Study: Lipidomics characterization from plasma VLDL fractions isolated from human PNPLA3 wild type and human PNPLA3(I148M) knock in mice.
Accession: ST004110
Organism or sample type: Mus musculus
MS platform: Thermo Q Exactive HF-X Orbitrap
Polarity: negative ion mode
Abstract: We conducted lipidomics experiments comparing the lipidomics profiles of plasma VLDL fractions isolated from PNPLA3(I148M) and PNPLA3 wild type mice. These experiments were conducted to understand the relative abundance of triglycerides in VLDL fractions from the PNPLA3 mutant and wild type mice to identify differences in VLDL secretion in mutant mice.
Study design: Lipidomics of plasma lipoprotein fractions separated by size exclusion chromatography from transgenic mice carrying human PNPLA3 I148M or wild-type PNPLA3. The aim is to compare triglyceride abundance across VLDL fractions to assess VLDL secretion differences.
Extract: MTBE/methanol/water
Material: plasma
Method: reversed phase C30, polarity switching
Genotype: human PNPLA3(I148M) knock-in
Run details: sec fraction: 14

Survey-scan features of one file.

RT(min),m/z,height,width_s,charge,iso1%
22.62,257.9395,9.3e4,18,-,-
22.62,568.8915,7.4e4,11,-,-
22.62,228.9822,7.0e4,12,-,-
22.64,229.0504,1.3e5,8,-,-
22.64,219.0984,9.3e4,18,-,-
22.64,649.6510,8.7e4,5,-,-
22.64,494.9705,8.4e4,13,-,-
22.64,891.8757,7.9e4,5,-,-
22.64,369.0665,7.2e4,6,-,-
22.64,201.1130,6.0e4,12,-,-
22.65,507.2076,1.7e5,39,-,-
22.65,439.8892,9.0e4,5,-,-
22.65,710.6498,8.6e4,7,-,-
22.66,236.9298,1.2e5,37,-,-
22.66,534.9316,7.7e4,9,-,-
22.68,472.9362,8.8e4,12,-,-
22.69,262.0751,1.8e5,8,-,-
22.69,544.9671,1.2e5,18,-,-
22.69,384.0838,9.6e4,10,-,-
22.72,779.7490,1.1e5,15,-,-
22.72,327.0927,8.3e4,5,-,-
22.74,594.9638,1.1e5,11,-,-
22.74,588.8352,1.1e5,13,-,-
22.74,247.7955,1.0e5,7,-,-
22.74,269.1399,1.0e5,20,-,-
22.74,557.5023,6.4e4,13,-,-
22.77,313.0466,1.5e5,21,-,-
22.77,500.9067,1.1e5,39,-,-
22.77,250.1591,1.1e5,37,-,-
22.77,249.1175,1.0e5,50,-,-
22.77,485.1622,7.9e4,8,-,-
22.78,230.0975,1.8e5,17,-,-
22.78,521.9143,1.7e5,33,-,-
22.78,713.6208,1.7e5,18,-,-
22.78,691.6982,1.7e5,12,-,-
22.78,414.1249,1.7e5,20,-,-
22.78,621.6202,1.6e5,11,1,56
22.78,294.0977,1.4e5,7,-,-
22.78,470.9732,1.2e5,7,-,-
22.78,371.1688,1.2e5,22,-,-
22.78,236.1056,1.2e5,52,-,-
22.78,646.8577,1.2e5,11,-,-
22.78,244.1067,1.1e5,97,-,-
22.78,514.9215,1.1e5,29,-,-
22.78,237.0878,1.0e5,10,-,-
22.78,315.1428,8.8e4,14,-,-
22.78,279.1215,8.7e4,6,-,-
22.78,548.8829,7.2e4,11,-,-
22.80,421.9426,2.1e5,8,-,-
22.80,469.9136,1.7e5,10,-,-
22.80,535.9356,1.6e5,9,-,-
22.80,371.9016,1.6e5,28,-,-
22.80,432.8658,1.6e5,6,-,-
22.80,386.1301,1.5e5,30,-,-
22.80,367.9071,1.5e5,13,-,-
22.80,296.8903,1.4e5,7,-,-
22.80,362.9417,1.2e5,3,-,-
22.80,336.1088,1.2e5,5,-,-
22.80,707.6938,1.1e5,15,-,-
22.80,325.0341,1.0e5,13,-,-
22.80,559.4406,9.4e4,9,-,-
22.80,255.1099,8.3e4,13,-,-
22.80,459.8852,6.7e4,8,-,-
22.81,224.8106,2.0e5,24,-,-
22.81,294.9530,2.0e5,5,-,-
22.81,301.1155,1.9e5,29,-,-
22.81,439.8892,1.8e5,7,-,-
22.81,455.4113,1.8e5,12,-,-
22.81,292.0904,1.7e5,17,-,-
22.81,364.8781,1.7e5,4,-,-
22.81,400.9099,1.7e5,8,-,-
22.81,565.5572,1.7e5,14,-,-
22.81,428.1014,1.7e5,12,-,-
22.81,679.6627,1.7e5,10,-,-
22.81,595.5682,1.6e5,9,-,-
22.81,468.8973,1.6e5,8,-,-
22.81,257.1257,1.6e5,11,-,-
22.81,314.1089,1.6e5,10,-,-
22.81,343.9259,1.5e5,6,-,-
22.81,623.5997,1.5e5,6,-,-
22.81,677.6831,1.5e5,11,-,-
22.81,308.9165,1.5e5,10,-,-
22.81,489.9303,1.5e5,6,-,-
22.81,435.8945,1.5e5,4,-,-
22.81,273.1206,1.3e5,66,-,-
22.81,607.6049,1.2e5,9,-,-
22.81,651.6308,1.2e5,5,-,-
22.81,503.8824,1.2e5,6,-,-
22.81,539.5056,1.2e5,35,-,-
22.81,300.1318,1.2e5,11,-,-
22.81,525.4714,1.2e5,7,-,-
22.81,446.9065,1.2e5,9,-,-
22.81,375.1523,1.1e5,12,-,-
22.81,293.1027,1.1e5,5,-,-
22.81,427.1563,1.0e5,17,-,-
22.81,240.9291,1.0e5,3,-,-
22.81,399.1501,9.6e4,16,-,-
22.81,371.0817,9.4e4,6,-,-
22.81,383.3534,9.4e4,9,-,-
22.81,572.8219,9.0e4,10,-,-
